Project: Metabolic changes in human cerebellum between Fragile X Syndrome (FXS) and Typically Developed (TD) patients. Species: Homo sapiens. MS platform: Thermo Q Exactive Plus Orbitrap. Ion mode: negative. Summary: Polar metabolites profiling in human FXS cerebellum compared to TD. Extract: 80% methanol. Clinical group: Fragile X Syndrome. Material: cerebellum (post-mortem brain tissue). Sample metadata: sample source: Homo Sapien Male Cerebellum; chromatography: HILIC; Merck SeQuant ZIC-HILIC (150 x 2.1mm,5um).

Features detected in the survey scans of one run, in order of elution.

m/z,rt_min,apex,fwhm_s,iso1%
201.049,6.55,1.8e4,12,-
174.905,6.55,1.8e4,28,-
146.060,6.55,1.8e4,45,-
152.995,6.58,1.2e5,12,-
82.029,6.58,7.6e4,9,-
92.024,6.58,7.3e4,12,-
150.066,6.58,5.8e4,7,-
107.024,6.58,3.7e4,13,-
110.024,6.58,2.3e4,7,-
166.061,6.58,2.3e4,13,-
99.007,6.58,2.1e4,37,-
138.940,6.58,1.9e4,18,-
101.034,6.58,1.9e4,28,-
101.060,6.60,1.4e5,32,-
115.039,6.60,1.1e5,20,-
120.056,6.60,6.2e4,16,-
116.923,6.60,3.2e4,7,-
250.037,6.60,2.7e4,16,-
201.077,6.60,2.4e4,7,-
126.055,6.60,2.0e4,12,-
160.892,6.62,1.1e5,232,-
99.925,6.62,9.6e4,73,-
156.894,6.62,9.1e4,215,-
116.930,6.62,7.2e4,9,-
152.923,6.62,4.3e4,228,-
140.071,6.62,4.2e4,209,-
97.028,6.62,3.7e4,9,-
182.864,6.62,2.2e4,16,-
182.931,6.62,2.1e4,19,-
194.876,6.65,2.6e4,22,-
201.113,6.65,2.0e4,31,-
225.099,6.67,5.2e4,12,14
156.920,6.67,4.2e4,129,-
219.098,6.67,2.5e4,31,-
127.039,6.67,2.0e4,7,-
170.081,6.67,1.8e4,19,-
100.984,6.70,1.6e5,38,-
157.086,6.70,1.0e5,50,-
282.085,6.70,4.4e4,12,-
122.024,6.70,2.5e4,42,-
256.862,6.70,2.4e4,6,-
159.893,6.72,9.8e4,129,-
258.183,6.72,3.7e4,16,-
134.896,6.72,1.8e4,6,-
94.992,6.75,2.7e4,12,-
74.992,6.75,2.7e4,16,-
144.915,6.75,2.5e4,29,-
147.027,6.75,1.9e4,13,-
231.976,6.77,2.2e4,6,-
172.105,6.77,2.0e4,37,-
93.016,6.77,1.9e4,16,-
170.996,6.79,5.5e4,60,-
111.044,6.79,2.6e4,38,-
279.099,6.79,2.5e4,10,-
213.143,6.79,2.3e4,50,-
227.103,6.79,2.1e4,10,-
143.034,6.79,2.1e4,9,-
133.991,6.82,1.7e5,89,-
120.056,6.82,6.8e4,19,-
145.061,6.82,5.5e4,16,-
106.917,6.82,2.4e4,23,-
244.987,6.82,2.2e4,12,-
91.029,6.84,8.5e4,12,-
245.114,6.84,6.7e4,12,-
179.055,6.84,4.6e4,12,-
118.040,6.84,4.5e4,9,-
242.041,6.84,4.0e4,12,-
189.077,6.84,3.9e4,18,-
258.015,6.84,2.3e4,11,-
136.996,6.84,2.2e4,25,-
173.045,6.84,2.1e4,15,-
166.022,6.84,2.0e4,18,-
105.018,6.87,1.9e5,10,-
202.048,6.87,1.1e5,12,-
149.045,6.87,4.6e4,9,-
196.903,6.87,3.6e4,58,-
391.155,6.87,3.2e4,10,31
236.002,6.87,3.1e4,6,-
272.884,6.87,2.9e4,34,-
297.987,6.87,2.8e4,12,-
297.977,6.87,2.4e4,12,-
217.854,6.87,2.1e4,9,-
166.061,6.87,1.8e4,9,-
250.987,6.87,8.6e4,10,-
187.108,6.89,2.2e4,13,-
269.024,6.89,2.1e4,16,-
319.969,6.90,2.5e4,12,-
136.051,6.92,1.1e5,10,-
163.062,6.92,1.0e5,18,-
82.029,6.92,8.7e4,7,-
92.024,6.92,7.2e4,16,-
122.035,6.92,7.1e4,18,-
134.035,6.92,6.6e4,19,-
150.066,6.92,6.6e4,18,-
175.062,6.92,4.9e4,16,-
95.024,6.92,4.7e4,18,-
108.019,6.92,4.5e4,12,-
253.997,6.92,3.8e4,10,-
218.022,6.92,3.8e4,13,-
201.077,6.92,2.7e4,7,-
219.992,6.92,2.5e4,29,-
134.071,6.92,2.4e4,10,-
94.029,6.92,2.3e4,47,-
259.130,6.92,2.1e4,16,-
255.992,6.92,1.8e4,9,-
131.035,6.94,6.2e4,7,-
138.019,6.94,2.1e4,9,-
216.099,6.97,3.8e4,18,-
116.923,6.97,3.1e4,7,-
162.959,6.97,3.0e4,18,-
228.089,6.97,2.9e4,6,-
283.069,6.97,2.0e4,12,-
82.953,6.97,1.9e4,32,-
97.028,6.99,3.2e4,26,-
93.017,6.99,2.0e4,35,-
222.044,6.99,1.9e4,7,-
141.055,6.99,1.9e4,26,-
192.911,7.01,5.0e4,82,-
337.797,7.02,2.2e4,59,-
204.913,7.04,5.1e4,60,-
111.019,7.04,4.5e4,41,-
105.045,7.04,4.3e4,13,-
147.067,7.04,3.3e4,6,-
177.077,7.04,2.7e4,12,-
147.027,7.04,2.1e4,10,-
188.939,7.06,2.5e4,41,-
99.008,7.06,2.1e4,25,-
110.975,7.06,2.0e4,20,-
338.019,7.06,1.9e4,12,-
127.039,7.06,1.8e4,12,-
192.916,7.06,1.8e4,13,-
76.969,7.09,6.2e4,143,-
175.072,7.09,6.2e4,25,-
131.034,7.09,3.3e4,7,-
132.029,7.09,2.4e4,12,-
244.875,7.09,2.1e4,13,-
174.905,7.09,2.1e4,12,-
283.079,7.09,9.0e4,12,13
118.926,7.11,1.5e5,10,-
136.918,7.11,2.8e4,73,-
132.056,7.14,1.7e5,6,-
91.029,7.14,7.4e4,6,-
150.066,7.14,5.7e4,6,-
131.034,7.14,5.6e4,10,-
118.040,7.14,5.5e4,6,-
133.051,7.14,5.0e4,4,-
107.043,7.14,4.8e4,6,-
187.061,7.14,4.7e4,6,-
124.051,7.14,4.3e4,6,-
116.931,7.14,3.2e4,20,-
107.024,7.14,2.5e4,6,-
183.138,7.14,2.2e4,67,-
101.980,7.14,1.8e4,7,-
101.060,7.16,1.4e5,42,-
226.844,7.16,2.6e4,7,-
213.149,7.16,2.5e4,48,-
183.102,7.16,2.3e4,56,-
113.034,7.16,2.0e4,25,-
222.098,7.16,7.9e4,9,-
100.984,7.18,1.5e5,15,-
205.083,7.18,5.2e4,28,-
234.955,7.18,3.7e4,10,-
136.918,7.18,2.8e4,10,-
171.077,7.18,2.5e4,13,-
230.851,7.18,1.9e4,9,-
220.007,7.19,3.5e4,9,-
116.930,7.21,7.3e4,6,-
242.052,7.21,4.7e4,12,-
220.178,7.21,2.8e4,8,-
217.952,7.21,2.5e4,9,-
144.915,7.21,1.9e4,13,-
383.115,7.21,9.6e4,12,-
169.086,7.23,3.4e4,26,-
246.110,7.23,2.4e4,20,-
109.941,7.23,2.3e4,37,-
241.094,7.24,2.2e4,14,-
74.992,7.26,2.8e4,44,-
228.932,7.26,2.2e4,28,-
122.032,7.26,2.1e4,29,-
267.947,7.26,2.1e4,7,-
166.012,7.28,7.6e4,12,-
278.982,7.28,4.5e4,13,-
242.115,7.28,2.7e4,10,-
72.008,7.28,2.5e4,69,-
138.940,7.28,1.8e4,9,-
115.039,7.31,1.2e5,34,-
134.035,7.31,4.2e4,10,-
194.876,7.31,2.7e4,38,-
97.039,7.31,2.6e4,29,-
189.002,7.31,2.5e4,10,-
152.071,7.31,2.0e4,22,-
143.915,7.33,1.4e5,54,-
136.051,7.33,4.2e4,12,-
162.959,7.33,3.4e4,9,-
182.854,7.33,2.8e4,13,-
182.031,7.33,2.7e4,12,-
272.019,7.33,2.4e4,4,-
417.083,7.33,2.2e4,44,-
172.105,7.33,2.1e4,34,-
136.996,7.33,2.0e4,23,-
